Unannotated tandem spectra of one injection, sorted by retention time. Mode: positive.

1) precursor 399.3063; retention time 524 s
1. 163.0620	14
2. 213.1054	15
3. 314.3245	7
4. 337.1041	43
5. 397.2947	8
6. 397.3263	4
7. 399.3119	100

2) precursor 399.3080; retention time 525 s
1. 82.9479	13
2. 224.1298	10
3. 233.0853	15
4. 273.2035	9
5. 281.1262	7
6. 301.1541	16
7. 337.0979	27
8. 339.1025	12
9. 346.1460	9
10. 354.1954	5
11. 370.9884	17
12. 399.3022	100

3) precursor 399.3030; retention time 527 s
1. 124.1234	49
2. 125.0921	100
3. 197.0832	51
4. 280.0783	74
5. 300.1670	73
6. 315.1106	57
7. 337.0954	76
8. 338.1100	90
9. 338.2342	32
10. 339.1197	34
11. 375.9791	27
12. 379.3387	41
13. 397.3382	52

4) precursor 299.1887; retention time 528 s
1. 163.0737	100
2. 172.0365	80
3. 206.9688	45
4. 262.2426	77
5. 296.1508	52
6. 297.3006	55

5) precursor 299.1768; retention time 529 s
1. 251.2544	9
2. 253.8517	4
3. 253.9217	13
4. 279.1624	11
5. 279.2274	8
6. 297.2411	23
7. 299.1794	100

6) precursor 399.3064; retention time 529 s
1. 118.1251	64
2. 314.1151	36
3. 337.1002	100
4. 339.1119	37
5. 359.2043	24

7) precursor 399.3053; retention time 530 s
1. 90.9762	4
2. 162.9096	9
3. 163.0761	13
4. 210.1415	13
5. 261.0866	9
6. 337.1088	8
7. 338.1170	7
8. 343.1114	7
9. 365.2333	11
10. 397.2246	14
11. 397.2984	8
12. 399.3036	100

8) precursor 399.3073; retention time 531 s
1. 314.1486	73
2. 331.1879	42
3. 337.0879	90
4. 337.1163	100
5. 338.1017	62
6. 339.2956	40

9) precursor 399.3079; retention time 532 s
1. 103.0778	10
2. 156.9794	8
3. 191.0038	7
4. 284.8117	4
5. 337.0959	6
6. 339.1141	13
7. 397.2456	4
8. 399.3036	100

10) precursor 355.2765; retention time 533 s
1. 102.0583	100
2. 219.8592	58
3. 311.1694	63
4. 331.2901	78
5. 346.7645	75
6. 352.9291	22

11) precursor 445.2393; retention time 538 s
1. 104.0605	17
2. 179.0730	19
3. 197.0826	18
4. 234.0587	16
5. 259.0209	32
6. 259.0412	20
7. 267.0070	21
8. 272.9742	23
9. 284.8190	15
10. 443.2037	22
11. 443.2483	16
12. 443.2942	16
13. 443.3395	64
14. 445.2407	100

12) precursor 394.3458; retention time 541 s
1. 151.0723	7
2. 198.1842	7
3. 315.2764	12
4. 322.2534	4
5. 337.0387	6
6. 337.0996	26
7. 337.8430	2
8. 338.1006	9
9. 378.2793	6
10. 379.9614	3
11. 394.3476	100

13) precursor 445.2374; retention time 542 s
1. 141.1736	35
2. 237.1602	41
3. 249.9109	35
4. 287.1675	11
5. 301.1749	39
6. 315.0354	41
7. 343.1672	23
8. 372.1648	17
9. 389.1642	43
10. 439.2844	9
11. 443.3255	100

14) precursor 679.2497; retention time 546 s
1. 337.1032	37
2. 338.0764	3
3. 338.1100	7
4. 365.0151	2
5. 365.1354	100
6. 366.1387	20
7. 367.1438	3

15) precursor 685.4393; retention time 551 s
1. 115.0459	5
2. 173.1588	3
3. 233.1520	4
4. 269.1740	3
5. 285.0182	3
6. 337.0941	12
7. 339.2762	4
8. 343.1703	4
9. 345.1706	4
10. 368.1347	5
11. 445.3146	4
12. 587.4642	4
13. 597.8881	5
14. 685.4355	100

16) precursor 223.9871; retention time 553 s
1. 118.9437	20
2. 155.1142	30
3. 156.0013	30
4. 159.9278	28
5. 164.1470	28
6. 179.9568	22
7. 182.9403	12
8. 182.9604	17
9. 200.9713	100

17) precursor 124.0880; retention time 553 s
1. 123.0945	8
2. 123.9660	12
3. 124.0393	12
4. 124.0626	16
5. 124.0859	100

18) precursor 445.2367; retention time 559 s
1. 177.0365	35
2. 179.0190	25
3. 179.0609	23
4. 259.0399	15
5. 275.0744	16
6. 289.1970	14
7. 345.1256	11
8. 371.1390	18
9. 389.1404	29
10. 442.9543	5
11. 443.2173	19
12. 443.2579	13
13. 443.3106	38
14. 445.2322	100

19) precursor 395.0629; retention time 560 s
1. 191.9047	18
2. 279.0921	20
3. 337.0498	25
4. 337.0949	100
5. 338.0677	16
6. 338.1141	32
7. 339.1287	8
8. 349.1849	5
9. 360.2065	11
10. 371.1660	12
11. 372.1945	8

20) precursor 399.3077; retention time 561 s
1. 101.0967	10
2. 151.8994	5
3. 199.0804	7
4. 233.0790	3
5. 312.9371	10
6. 337.1127	12
7. 352.9840	12
8. 397.3077	9
9. 399.3095	100

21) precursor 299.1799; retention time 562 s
1. 90.9762	12
2. 109.0951	12
3. 182.0934	13
4. 196.1245	6
5. 219.0160	10
6. 281.1964	16
7. 297.2424	13
8. 299.1841	100

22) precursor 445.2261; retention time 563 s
1. 234.1356	24
2. 259.0049	21
3. 260.0421	22
4. 314.2879	12
5. 315.0892	29
6. 334.1024	14
7. 371.1690	19
8. 390.0831	12
9. 401.1108	21
10. 443.1998	13
11. 443.2603	17
12. 443.3304	100

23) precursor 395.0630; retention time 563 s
1. 175.9313	15
2. 252.9036	12
3. 336.6986	6
4. 337.0434	15
5. 337.1002	100
6. 338.0527	17
7. 338.1109	14
8. 339.1117	5
9. 354.0805	7
10. 367.1090	10
11. 388.0944	13
12. 393.2056	16
13. 393.2509	20

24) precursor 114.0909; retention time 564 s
1. 113.0725	15
2. 114.0447	10
3. 114.0914	100
4. 114.2162	4

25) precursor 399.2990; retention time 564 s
1. 163.0813	51
2. 247.8816	44
3. 300.1650	54
4. 314.1815	75
5. 336.9982	100
6. 337.1029	87
7. 338.0959	35
8. 397.2968	85

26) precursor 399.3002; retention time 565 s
1. 109.1033	100
2. 191.8725	94
3. 208.9123	97
4. 216.1901	94
5. 226.0815	67
6. 337.0993	27
7. 338.3449	68
8. 343.1357	60
9. 345.2681	25
10. 360.7461	22
11. 396.9827	52
12. 397.3031	73

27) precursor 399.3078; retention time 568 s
1. 91.0210	7
2. 279.1485	3
3. 297.3113	5
4. 337.0929	17
5. 340.1183	9
6. 357.1613	7
7. 397.2769	6
8. 397.3221	8
9. 399.3047	100

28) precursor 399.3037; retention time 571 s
1. 123.0858	7
2. 163.0745	6
3. 163.1321	10
4. 166.1631	7
5. 198.9847	12
6. 227.1597	11
7. 265.2645	8
8. 337.0947	7
9. 337.9417	6
10. 351.1882	7
11. 371.1908	7
12. 397.1420	6
13. 397.2176	6
14. 399.2996	100

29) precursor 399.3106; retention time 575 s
1. 210.8058	13
2. 311.2287	17
3. 337.1099	34
4. 338.0987	10
5. 338.3118	18
6. 339.0273	6
7. 339.1700	9
8. 341.1319	13
9. 399.3085	100

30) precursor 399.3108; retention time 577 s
1. 107.9670	69
2. 163.0711	100
3. 197.0349	44
4. 265.0562	31
5. 315.1796	33
6. 338.1099	68
7. 374.1998	33
8. 395.9929	91

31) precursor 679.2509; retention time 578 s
1. 211.1038	1
2. 336.9589	2
3. 337.0201	3
4. 337.1045	42
5. 338.0465	3
6. 338.1104	9
7. 339.1028	5
8. 365.0470	4
9. 365.1350	100
10. 366.1361	17
11. 367.1457	1
12. 663.4000	1
13. 663.4503	2
14. 664.4301	1

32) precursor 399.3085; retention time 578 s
1. 190.9026	10
2. 337.0709	8
3. 337.1080	19
4. 340.1719	10
5. 357.1537	5
6. 370.2024	11
7. 379.3309	5
8. 397.2502	7
9. 399.3106	100

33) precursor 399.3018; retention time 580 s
1. 181.0563	9
2. 227.8031	10
3. 233.0763	12
4. 233.0943	11
5. 315.1309	5
6. 315.1811	6
7. 335.1549	8
8. 337.0580	5
9. 337.1255	9
10. 338.0974	4
11. 343.2298	8
12. 351.2234	6
13. 399.3063	100

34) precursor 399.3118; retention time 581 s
1. 146.9166	16
2. 201.1471	16
3. 241.9531	6
4. 337.0098	15
5. 337.0946	23
6. 338.0858	11
7. 338.1165	15
8. 353.1890	15
9. 399.3095	100

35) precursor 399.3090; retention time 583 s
1. 135.0823	63
2. 234.0406	65
3. 285.8117	38
4. 337.1019	25
5. 339.1343	100
6. 397.1892	58
7. 397.2897	68

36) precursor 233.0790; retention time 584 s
1. 206.1195	7
2. 233.0790	100

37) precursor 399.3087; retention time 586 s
1. 174.9920	83
2. 190.8921	77
3. 201.0330	94
4. 299.1521	87
5. 337.0823	96
6. 337.1191	100
7. 338.1094	60
8. 374.2095	65

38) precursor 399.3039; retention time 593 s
1. 243.9451	14
2. 282.2030	18
3. 283.1390	9
4. 285.1609	13
5. 315.1777	5
6. 330.1682	6
7. 337.1032	11
8. 338.1080	14
9. 341.2113	12
10. 354.8235	19
11. 357.1213	9
12. 380.2823	7
13. 397.0372	12
14. 399.3059	100

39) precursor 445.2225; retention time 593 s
1. 179.0546	31
2. 226.8884	34
3. 261.1050	37
4. 263.0703	18
5. 276.8643	16
6. 293.2375	34
7. 293.8614	25
8. 389.0323	41
9. 389.1690	29
10. 390.1652	28
11. 440.5127	12
12. 442.2782	23
13. 443.2645	49
14. 443.3337	100

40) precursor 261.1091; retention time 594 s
1. 186.1613	10
2. 245.2207	5
3. 261.1054	100

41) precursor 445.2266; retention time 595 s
1. 101.0682	29
2. 158.9588	15
3. 217.0331	20
4. 222.9162	11
5. 226.9480	13
6. 281.1369	22
7. 306.9008	14
8. 315.0947	22
9. 379.0034	12
10. 389.1734	27
11. 390.1720	19
12. 443.2968	20
13. 443.3348	78
14. 445.2285	100

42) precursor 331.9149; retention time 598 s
1. 105.0309	23
2. 134.9501	19
3. 149.0583	38
4. 172.8698	18
5. 254.8633	19
6. 262.8903	21
7. 266.9000	24
8. 276.8928	19
9. 282.8775	28
10. 284.8233	32
11. 284.8833	100
12. 286.8737	27
13. 309.9070	38
14. 327.9966	22

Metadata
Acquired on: maXis
Study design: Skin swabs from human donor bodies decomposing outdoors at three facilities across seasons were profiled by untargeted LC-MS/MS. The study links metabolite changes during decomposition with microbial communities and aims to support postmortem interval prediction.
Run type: pooled QC
Method: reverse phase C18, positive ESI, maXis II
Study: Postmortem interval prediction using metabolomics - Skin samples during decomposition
